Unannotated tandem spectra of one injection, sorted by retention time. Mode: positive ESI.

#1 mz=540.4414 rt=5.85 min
133.0872 [17]
296.3311 [10]
330.2962 [11]
333.6996 [12]
340.3568 [21]
380.2682 [16]
428.4078 [11]
531.8986 [100]
532.3983 [96]
532.9025 [35]

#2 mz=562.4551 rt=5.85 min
296.3386 [20]
333.7149 [23]
374.3252 [17]
402.3611 [15]
516.4617 [14]
553.9116 [100]
554.4113 [41]
554.9136 [18]
555.4206 [17]
560.3701 [13]

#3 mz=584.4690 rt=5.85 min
133.0889 [35]
227.1987 [48]
303.1716 [35]
340.3587 [31]
383.2482 [42]
416.3798 [45]
428.4045 [31]
575.9215 [100]
576.4236 [31]
576.9316 [43]

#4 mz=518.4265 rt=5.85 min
292.2168 [6]
296.3349 [12]
340.3587 [9]
374.3264 [8]
386.3294 [7]
459.2502 [8]
509.8861 [100]
510.3880 [37]
510.8827 [24]
516.4646 [10]

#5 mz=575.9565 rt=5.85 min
227.2026 [81]
416.3729 [94]
542.8904 [68]
557.3308 [66]
558.3055 [70]
561.3604 [72]
573.4359 [74]
573.8829 [81]
574.3536 [68]
574.3964 [100]

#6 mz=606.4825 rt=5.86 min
227.2006 [100]
325.1427 [72]
337.1049 [55]
340.3540 [57]
397.1316 [43]
454.8347 [70]
597.9353 [92]
598.4335 [47]
604.0208 [57]
604.3362 [48]

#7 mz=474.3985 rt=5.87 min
248.1809 [8]
292.2102 [9]
296.3306 [8]
340.3563 [11]
374.3289 [7]
388.3505 [7]
465.8578 [100]
466.3601 [53]
466.8637 [21]
467.3659 [12]

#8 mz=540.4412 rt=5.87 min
311.6941 [15]
374.3260 [18]
389.3372 [18]
402.3567 [15]
505.3565 [15]
510.0009 [18]
525.3201 [19]
531.8969 [100]
532.4031 [40]
532.9052 [26]

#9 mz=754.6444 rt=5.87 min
98.0953 [30]
133.0858 [30]
215.0609 [29]
248.1835 [67]
283.3216 [33]
292.2127 [56]
296.3296 [100]
297.3302 [39]
336.2391 [28]
530.3477 [44]

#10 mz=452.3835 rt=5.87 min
141.1100 [12]
296.3304 [15]
314.3483 [10]
316.2865 [10]
424.2869 [12]
443.2560 [14]
443.8438 [100]
444.3458 [89]
444.8513 [21]
446.1636 [10]

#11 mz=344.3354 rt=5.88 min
105.0324 [40]
106.0845 [24]
111.0488 [8]
163.0752 [75]
164.0783 [11]
240.2349 [8]
283.2621 [100]
284.2684 [19]
297.2961 [17]
315.1383 [9]

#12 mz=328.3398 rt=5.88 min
97.1021 [3]
105.0337 [3]
149.0597 [6]
239.2404 [5]
267.2688 [3]
280.2999 [5]
285.2767 [12]
310.3093 [100]
311.3140 [34]
312.3139 [4]

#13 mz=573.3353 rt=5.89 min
98.9847 [8]
155.0117 [9]
161.1151 [7]
313.2732 [100]
314.2755 [17]
317.0608 [8]
393.2296 [10]
537.2772 [12]
538.2847 [7]
555.2938 [15]

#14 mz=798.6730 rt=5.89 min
107.0462 [39]
125.0977 [48]
248.1906 [46]
282.3159 [96]
292.2081 [41]
296.3295 [100]
336.2368 [64]
380.2666 [50]
795.5491 [99]
796.5542 [54]

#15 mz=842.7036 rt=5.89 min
114.0883 [22]
133.0796 [20]
173.1157 [20]
292.2122 [35]
296.3298 [73]
336.2392 [100]
380.2631 [49]
443.2307 [20]
540.1576 [22]
655.3661 [20]

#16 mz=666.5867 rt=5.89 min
168.0008 [41]
296.3340 [45]
297.3372 [64]
316.2652 [45]
328.3192 [55]
336.2341 [50]
424.2859 [67]
535.9471 [100]
661.4418 [45]
664.4294 [58]

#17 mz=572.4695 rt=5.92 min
133.0859 [21]
185.1907 [9]
221.1392 [17]
229.2148 [11]
265.1647 [11]
273.2403 [18]
309.1913 [12]
415.2517 [22]
555.4106 [100]
556.4147 [38]

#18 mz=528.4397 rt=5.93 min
133.0843 [21]
177.1124 [16]
185.1886 [7]
221.1394 [10]
229.2150 [15]
273.2435 [13]
353.2188 [8]
371.2259 [16]
511.3851 [100]
512.3895 [41]

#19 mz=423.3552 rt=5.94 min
117.0915 [5]
133.0860 [23]
151.0946 [4]
177.1127 [14]
221.1375 [7]
229.2124 [7]
273.2471 [6]
283.1758 [17]
322.3115 [100]
323.3131 [20]

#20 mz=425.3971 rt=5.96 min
133.0864 [12]
160.1319 [10]
161.1404 [6]
177.1123 [8]
217.1008 [6]
255.2101 [6]
322.3109 [100]
323.3105 [15]
324.3201 [6]
422.3369 [7]

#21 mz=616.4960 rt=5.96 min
133.0818 [67]
193.1275 [39]
273.2427 [61]
379.3009 [54]
406.3484 [39]
599.3680 [49]
599.4319 [67]
600.4513 [45]
610.9452 [100]
611.4356 [46]

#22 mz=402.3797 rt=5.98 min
199.1534 [5]
240.1321 [6]
283.2615 [100]
284.2661 [14]
297.2984 [6]
319.1179 [6]
338.1349 [6]
355.1484 [7]
385.3071 [6]
400.3626 [9]

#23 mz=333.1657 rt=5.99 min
105.0323 [27]
119.0835 [19]
149.0593 [100]
150.0591 [14]
159.1227 [9]
213.1235 [10]
253.2124 [23]
291.1918 [9]
319.0799 [17]
331.1905 [17]

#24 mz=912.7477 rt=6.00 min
98.0962 [56]
137.0655 [62]
154.1217 [62]
175.0359 [64]
188.1209 [69]
189.1284 [100]
245.1428 [59]
328.2640 [64]
370.3632 [69]
580.3442 [59]

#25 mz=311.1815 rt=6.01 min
105.0684 [14]
106.0714 [7]
118.0775 [9]
135.0440 [100]
136.0488 [11]
146.0712 [10]
161.0970 [38]
179.1420 [8]
263.2038 [10]
309.1328 [12]

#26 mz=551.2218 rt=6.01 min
105.0335 [26]
146.0915 [9]
149.0605 [100]
150.0639 [33]
193.0855 [50]
194.0930 [10]
491.3453 [9]
537.0020 [12]
549.3317 [12]
549.3765 [9]

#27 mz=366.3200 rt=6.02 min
106.0854 [91]
109.1006 [51]
144.0800 [60]
196.1342 [60]
197.0876 [49]
200.1501 [49]
301.2274 [60]
305.2816 [64]
309.2810 [100]
348.2907 [78]

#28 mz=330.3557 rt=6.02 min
102.0539 [10]
105.0337 [10]
149.0591 [33]
268.3018 [8]
282.3172 [9]
310.3132 [8]
312.3266 [100]
313.3307 [31]
328.1559 [10]
328.3241 [9]

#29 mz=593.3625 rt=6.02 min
121.0966 [9]
149.0225 [31]
193.0484 [21]
265.1135 [8]
341.0643 [11]
362.8911 [8]
385.0906 [25]
573.3345 [9]
577.1321 [100]
578.1386 [19]

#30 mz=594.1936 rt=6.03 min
131.0508 [6]
149.0230 [45]
193.0503 [15]
359.0772 [6]
385.0915 [25]
386.0925 [9]
577.1344 [100]
578.1384 [37]
579.1378 [11]
588.9309 [8]

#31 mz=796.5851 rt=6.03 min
114.0735 [45]
147.0856 [49]
177.1068 [49]
255.2336 [51]
264.9872 [45]
335.1436 [49]
370.3369 [77]
479.2628 [47]
779.5257 [100]
780.4983 [49]

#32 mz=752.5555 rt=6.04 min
103.0686 [46]
217.0597 [52]
234.1954 [52]
255.1542 [52]
257.0409 [50]
278.2136 [46]
292.2172 [52]
295.2190 [54]
365.1320 [100]
735.4977 [63]

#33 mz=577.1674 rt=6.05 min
103.0551 [30]
149.0246 [26]
193.0470 [28]
221.1363 [30]
277.2196 [27]
341.0679 [29]
559.3837 [100]
560.3821 [53]
574.3409 [24]
575.1829 [26]

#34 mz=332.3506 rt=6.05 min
91.0508 [34]
105.0331 [43]
106.0419 [41]
119.0855 [97]
130.9848 [33]
215.2621 [30]
312.3253 [100]
313.1842 [30]
313.3317 [41]
330.3312 [51]

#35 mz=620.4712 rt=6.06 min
149.0194 [27]
193.0474 [44]
233.1915 [28]
277.2108 [29]
365.1361 [28]
577.1338 [27]
578.1422 [37]
603.4055 [100]
604.4067 [30]
617.4015 [27]

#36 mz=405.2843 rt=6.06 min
99.0555 [21]
105.0342 [67]
155.0586 [19]
163.0758 [100]
164.0804 [22]
210.1473 [20]
283.2635 [28]
364.1608 [22]
365.1396 [72]
366.1420 [28]

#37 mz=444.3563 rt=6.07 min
121.0660 [9]
133.0851 [11]
149.0602 [7]
165.0919 [9]
209.1180 [10]
271.1641 [7]
315.1793 [100]
316.1842 [17]
427.3041 [83]
428.3072 [21]

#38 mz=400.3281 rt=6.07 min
105.0319 [34]
133.0836 [12]
163.0734 [43]
165.0895 [8]
226.2216 [9]
271.1535 [100]
272.1559 [28]
296.3000 [9]
383.2775 [26]
384.2819 [7]

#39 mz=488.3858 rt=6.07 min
105.0301 [31]
133.0872 [17]
277.2131 [28]
315.1821 [14]
338.0463 [14]
359.2060 [56]
360.2094 [20]
427.3120 [14]
471.3311 [100]
472.3307 [22]

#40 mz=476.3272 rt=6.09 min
135.0789 [23]
163.0746 [14]
173.0962 [17]
191.1066 [100]
192.1101 [11]
253.1408 [9]
309.2066 [44]
311.2098 [10]
323.1674 [21]
423.1752 [9]

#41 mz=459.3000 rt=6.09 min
105.0326 [10]
119.0835 [8]
135.0799 [19]
163.0737 [13]
173.0963 [18]
191.1067 [100]
192.1101 [8]
309.2069 [18]
310.0519 [8]
323.1629 [10]

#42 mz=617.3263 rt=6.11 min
95.0872 [93]
97.1004 [100]
133.0863 [85]
199.1220 [81]
201.1076 [93]
221.1445 [93]
365.1367 [96]
423.3021 [85]
580.3563 [85]
615.2833 [100]

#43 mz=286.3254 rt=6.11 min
103.0733 [7]
111.0824 [7]
177.1492 [7]
194.1319 [6]
211.2007 [9]
223.2027 [10]
251.2070 [7]
265.2560 [11]
268.2987 [10]
284.3309 [100]

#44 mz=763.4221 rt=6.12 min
221.0560 [3]
321.1446 [4]
365.1366 [11]
366.1383 [3]
421.2332 [100]
422.2358 [18]
423.2391 [3]

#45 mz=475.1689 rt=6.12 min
105.0629 [41]
122.0632 [41]
132.0877 [41]
132.1031 [48]
149.0818 [60]
218.0862 [57]
229.0801 [51]
230.0824 [41]
244.0853 [100]
245.0997 [62]

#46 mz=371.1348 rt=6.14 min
105.0324 [49]
163.0747 [100]
164.0785 [12]
283.2651 [9]
295.0471 [9]
310.3191 [13]
311.0943 [9]
368.1447 [8]
369.1119 [20]
369.3519 [12]

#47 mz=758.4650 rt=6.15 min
146.9814 [5]
163.0785 [8]
221.0537 [7]
321.1432 [14]
361.2272 [6]
365.1366 [19]
399.2510 [27]
400.2526 [11]
421.2329 [100]
422.2336 [6]

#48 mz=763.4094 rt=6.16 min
146.9832 [10]
255.2346 [7]
292.2852 [7]
321.1405 [12]
365.1336 [25]
366.1493 [6]
421.2314 [100]
422.2342 [25]
423.2406 [6]
722.7264 [6]

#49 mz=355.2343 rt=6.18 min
107.0705 [100]
108.0739 [14]
185.1225 [9]
261.1886 [9]
275.2542 [16]
276.2651 [10]
307.3137 [16]
327.1628 [9]
331.2951 [10]
353.3509 [54]

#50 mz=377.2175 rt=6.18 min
111.1180 [10]
134.0977 [12]
181.1193 [8]
274.1004 [9]
285.2380 [8]
297.2408 [100]
298.2410 [43]
299.2226 [9]
331.1594 [9]
359.2870 [9]

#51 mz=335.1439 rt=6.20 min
91.0547 [9]
133.0843 [8]
149.0592 [11]
151.0957 [6]
222.0708 [5]
240.2659 [7]
241.2784 [9]
306.6691 [6]
332.3306 [76]
333.3340 [100]

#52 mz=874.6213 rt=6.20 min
97.0690 [15]
225.2015 [12]
227.2011 [100]
228.2020 [38]
266.1439 [13]
399.1785 [13]
813.7708 [12]
855.4667 [14]
857.5552 [18]
871.6384 [13]

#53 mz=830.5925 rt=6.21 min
99.0476 [9]
121.0681 [8]
227.2002 [100]
228.2031 [30]
333.2501 [8]
335.1281 [14]
393.1952 [8]
813.5193 [17]
815.5334 [14]
827.4906 [10]

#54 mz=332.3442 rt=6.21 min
91.0534 [44]
105.0316 [10]
121.0289 [9]
149.0234 [100]
149.0591 [15]
150.0260 [17]
167.0341 [6]
205.0862 [23]
206.0899 [7]
240.2685 [8]

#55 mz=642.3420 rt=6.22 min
91.0539 [10]
149.0233 [22]
205.0860 [35]
206.0895 [3]
239.0707 [8]
313.1436 [100]
314.1456 [18]
315.1466 [3]
335.1256 [65]
488.1845 [3]

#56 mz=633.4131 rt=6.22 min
318.2135 [8]
319.1465 [9]
321.2426 [12]
334.9834 [7]
335.1242 [100]
336.1279 [21]
337.1303 [7]
449.2953 [7]
600.9605 [7]
626.4074 [7]

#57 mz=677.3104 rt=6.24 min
130.0785 [4]
132.0747 [4]
335.1140 [6]
349.1785 [10]
365.1366 [100]
366.1381 [34]
367.1481 [5]
658.4818 [8]
674.5011 [9]
675.4982 [8]

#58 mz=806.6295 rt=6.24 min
133.0853 [66]
171.0762 [47]
215.1463 [51]
287.1819 [55]
323.2332 [49]
341.2725 [47]
421.2143 [70]
789.5553 [100]
791.5987 [51]
801.4594 [49]

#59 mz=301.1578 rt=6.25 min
109.0632 [23]
131.0417 [23]
139.1106 [20]
151.1110 [23]
157.1251 [27]
229.1027 [25]
245.0788 [100]
258.2545 [30]
263.2327 [24]
282.2405 [37]

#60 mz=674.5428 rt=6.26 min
124.0814 [53]
133.0859 [32]
177.1115 [40]
265.1658 [26]
287.2542 [29]
343.1550 [26]
365.1354 [64]
366.1437 [49]
657.4723 [100]
658.4854 [57]

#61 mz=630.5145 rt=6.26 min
133.0861 [19]
177.1102 [45]
199.2015 [19]
255.2350 [19]
265.1627 [17]
303.2293 [25]
459.2797 [25]
613.4490 [100]
614.4510 [40]
628.4335 [20]

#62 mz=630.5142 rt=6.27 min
133.0854 [50]
177.1135 [19]
221.1376 [21]
243.2329 [31]
287.2594 [27]
317.1753 [45]
459.2771 [19]
613.4509 [100]
614.4583 [26]
615.4624 [19]

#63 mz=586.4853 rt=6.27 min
133.0868 [44]
155.1848 [15]
177.1109 [19]
243.2303 [20]
265.1625 [14]
287.2577 [26]
309.1875 [17]
415.2558 [30]
569.4264 [100]
570.4277 [49]

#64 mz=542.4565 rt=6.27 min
133.0854 [19]
177.1148 [16]
221.1371 [15]
243.2318 [10]
287.2597 [14]
371.2272 [31]
507.3313 [7]
525.3997 [100]
526.4023 [36]
527.4109 [9]

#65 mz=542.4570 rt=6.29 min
133.0857 [22]
177.1123 [17]
221.1364 [10]
243.2322 [14]
287.2559 [9]
371.2253 [19]
437.3452 [7]
525.4000 [100]
526.4037 [46]
527.4077 [6]

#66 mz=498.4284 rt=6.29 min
133.0856 [10]
177.1129 [10]
221.1380 [9]
243.2305 [13]
287.2578 [13]
309.1934 [6]
327.1995 [18]
328.2061 [5]
481.3734 [100]
482.3757 [28]

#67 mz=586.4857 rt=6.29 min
133.0863 [21]
177.1135 [18]
221.1371 [27]
243.2314 [17]
255.2301 [12]
265.1646 [12]
287.2600 [18]
415.2524 [19]
569.4237 [100]
570.4272 [31]

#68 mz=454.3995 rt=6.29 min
133.0857 [19]
177.1109 [9]
195.1218 [7]
239.1462 [7]
243.2310 [22]
244.2336 [6]
283.1760 [49]
287.2569 [8]
437.3480 [100]
438.3491 [27]

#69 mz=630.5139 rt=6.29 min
103.0424 [32]
309.1877 [36]
317.1741 [100]
320.2340 [32]
339.1543 [49]
349.1362 [40]
350.1424 [66]
569.4346 [46]
613.4487 [46]
614.4520 [38]

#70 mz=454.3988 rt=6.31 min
133.0856 [22]
155.1783 [6]
177.1114 [16]
199.2014 [6]
243.2323 [13]
283.1751 [31]
287.2590 [10]
369.1610 [6]
437.3460 [100]
438.3512 [18]

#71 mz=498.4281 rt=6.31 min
133.0857 [20]
177.1127 [14]
243.2286 [7]
244.2327 [6]
287.2581 [11]
327.2027 [23]
328.2065 [6]
437.3507 [6]
481.3734 [100]
482.3737 [29]

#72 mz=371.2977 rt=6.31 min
103.0545 [36]
115.0609 [36]
137.1352 [35]
201.0257 [35]
269.1786 [33]
336.2823 [45]
351.3085 [33]
369.1652 [62]
369.3447 [41]
369.3857 [100]

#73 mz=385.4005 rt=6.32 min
116.0675 [3]
204.0901 [3]
267.1210 [5]
267.2291 [5]
324.3261 [100]
325.3266 [18]
351.2899 [3]
365.3455 [3]
383.2055 [15]
383.2819 [3]

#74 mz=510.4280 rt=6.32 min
227.2004 [34]
228.2004 [10]
324.3617 [12]
336.2409 [10]
380.2656 [9]
444.4052 [9]
501.8869 [100]
502.3900 [86]
502.8939 [21]
507.3816 [13]

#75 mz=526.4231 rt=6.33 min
184.0727 [12]
221.1385 [10]
227.1991 [100]
228.2032 [24]
402.3572 [9]
430.3971 [11]
509.3674 [20]
510.3705 [21]
524.3680 [9]
524.3997 [21]

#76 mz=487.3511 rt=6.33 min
133.0859 [58]
175.1280 [33]
295.2618 [33]
316.7782 [31]
317.2668 [30]
370.8077 [27]
419.1746 [34]
479.8753 [54]
480.3762 [100]
481.3749 [30]

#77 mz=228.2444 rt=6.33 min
102.0920 [54]
114.9778 [66]
116.1061 [100]
123.0780 [54]
151.0544 [61]
156.1076 [66]
163.9420 [93]
181.9521 [68]
195.9672 [51]
198.1133 [51]

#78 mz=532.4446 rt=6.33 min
227.1279 [24]
368.3908 [23]
388.3455 [18]
415.2791 [24]
430.3873 [40]
523.9000 [100]
524.3999 [46]
524.9061 [37]
529.3767 [27]
530.3299 [25]

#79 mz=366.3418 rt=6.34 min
107.0750 [31]
133.0843 [39]
159.0224 [32]
195.1228 [45]
267.2333 [45]
324.3259 [68]
327.1967 [78]
342.0654 [32]
345.2117 [65]
349.2959 [100]

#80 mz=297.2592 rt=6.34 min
95.0866 [14]
109.1012 [13]
123.1163 [33]
127.1110 [25]
137.1330 [22]
169.1212 [100]
257.2469 [56]
277.2171 [15]
279.2329 [39]
280.2331 [18]

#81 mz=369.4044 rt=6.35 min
103.0505 [12]
105.0704 [12]
111.0782 [11]
162.1389 [12]
163.1099 [11]
181.1754 [12]
227.1288 [25]
324.3259 [100]
325.3316 [26]
367.3692 [31]

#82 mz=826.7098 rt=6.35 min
133.0867 [43]
204.1590 [24]
227.1318 [30]
245.1351 [26]
248.1889 [60]
292.2133 [29]
310.3435 [33]
324.3600 [100]
380.2644 [54]
604.5137 [26]

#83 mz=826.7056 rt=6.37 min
248.1833 [34]
292.2093 [54]
315.0962 [31]
324.3651 [100]
325.3670 [36]
336.2393 [37]
380.2690 [63]
574.3798 [42]
606.5320 [39]
824.4780 [34]

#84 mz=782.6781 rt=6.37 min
133.0882 [54]
204.1613 [42]
249.1875 [50]
255.2313 [56]
292.2120 [100]
324.3629 [82]
325.3732 [46]
336.2378 [42]
779.9775 [44]
780.5056 [68]

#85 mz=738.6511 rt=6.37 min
120.0683 [60]
204.1577 [90]
255.2313 [70]
292.2109 [78]
296.3381 [84]
309.2813 [68]
310.3464 [68]
324.3616 [100]
449.3673 [72]
735.4321 [92]

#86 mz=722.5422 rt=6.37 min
121.0376 [46]
133.0866 [54]
159.0150 [48]
221.1400 [45]
247.2027 [100]
255.2261 [80]
379.1504 [89]
397.2426 [54]
705.4846 [59]
706.4843 [50]

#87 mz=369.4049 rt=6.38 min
106.0867 [100]
165.0918 [13]
227.1276 [55]
307.2626 [25]
324.3255 [93]
325.3351 [11]
327.1992 [12]
345.2129 [13]
367.1418 [10]
367.3702 [22]

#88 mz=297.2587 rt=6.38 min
110.1018 [6]
135.1157 [7]
141.1297 [13]
169.1590 [29]
183.1382 [100]
184.1438 [12]
251.2372 [61]
252.2417 [13]
257.2439 [31]
279.2329 [8]

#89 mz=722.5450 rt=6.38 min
133.0878 [58]
149.0950 [41]
247.2055 [69]
271.9125 [36]
365.1305 [60]
366.1375 [33]
379.1479 [49]
397.2366 [42]
435.2102 [33]
705.4772 [100]

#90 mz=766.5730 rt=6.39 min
121.0669 [26]
133.0859 [36]
149.0962 [22]
213.1351 [22]
235.1344 [22]
252.0957 [25]
365.1385 [24]
438.2765 [22]
685.3755 [36]
749.5029 [100]

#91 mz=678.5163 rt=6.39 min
221.1391 [23]
247.2034 [26]
255.2327 [22]
265.1628 [44]
271.1492 [23]
337.0965 [39]
349.1776 [26]
365.1361 [54]
366.1377 [51]
661.4548 [100]

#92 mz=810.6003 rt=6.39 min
133.0860 [63]
163.1116 [40]
171.1178 [52]
177.1162 [82]
199.1304 [38]
247.2043 [79]
757.4749 [47]
793.5334 [100]
794.5350 [52]
795.5317 [40]

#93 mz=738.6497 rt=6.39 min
106.0448 [60]
116.1077 [96]
161.1354 [89]
211.0620 [78]
255.2321 [87]
324.3588 [100]
325.2703 [82]
336.2365 [62]
736.4487 [67]
736.4918 [69]

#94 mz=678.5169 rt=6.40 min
247.2050 [30]
255.2336 [27]
291.2332 [46]
309.1972 [42]
335.2579 [25]
337.1004 [25]
365.1389 [63]
661.4513 [100]
662.4486 [50]
675.4413 [25]

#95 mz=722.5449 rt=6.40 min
121.0637 [39]
133.0830 [37]
135.0802 [33]
247.2041 [34]
265.1623 [35]
365.1347 [41]
379.1571 [38]
559.4098 [35]
705.4774 [100]
706.4816 [74]

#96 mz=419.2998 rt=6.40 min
133.0889 [58]
156.9607 [51]
163.0774 [100]
164.0736 [49]
225.0911 [58]
311.3031 [64]
358.3040 [49]
359.2944 [64]
417.1881 [62]
417.2381 [51]

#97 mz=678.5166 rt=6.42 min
121.0655 [14]
133.0863 [19]
175.0976 [18]
177.1125 [45]
247.2040 [34]
291.2314 [20]
365.1333 [36]
661.4540 [100]
662.4519 [44]
663.4575 [20]

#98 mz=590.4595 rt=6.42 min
121.0622 [12]
133.0859 [15]
177.1097 [18]
247.2041 [21]
291.2316 [13]
335.2552 [15]
447.2625 [13]
573.3971 [100]
574.4033 [25]
575.4048 [13]

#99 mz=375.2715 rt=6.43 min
118.0530 [32]
119.0483 [68]
163.0779 [72]
177.0910 [100]
213.1263 [36]
344.3230 [33]
372.3441 [97]
372.7226 [67]
373.2119 [32]
373.3553 [68]

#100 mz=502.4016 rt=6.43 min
177.1125 [11]
247.2093 [12]
291.2352 [12]
359.2052 [51]
360.2094 [15]
407.3365 [73]
424.3626 [22]
441.3176 [12]
485.3476 [100]
486.3518 [17]

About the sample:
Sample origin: Homo sapiens
Instrument: maXis
Material: skin swab
Title: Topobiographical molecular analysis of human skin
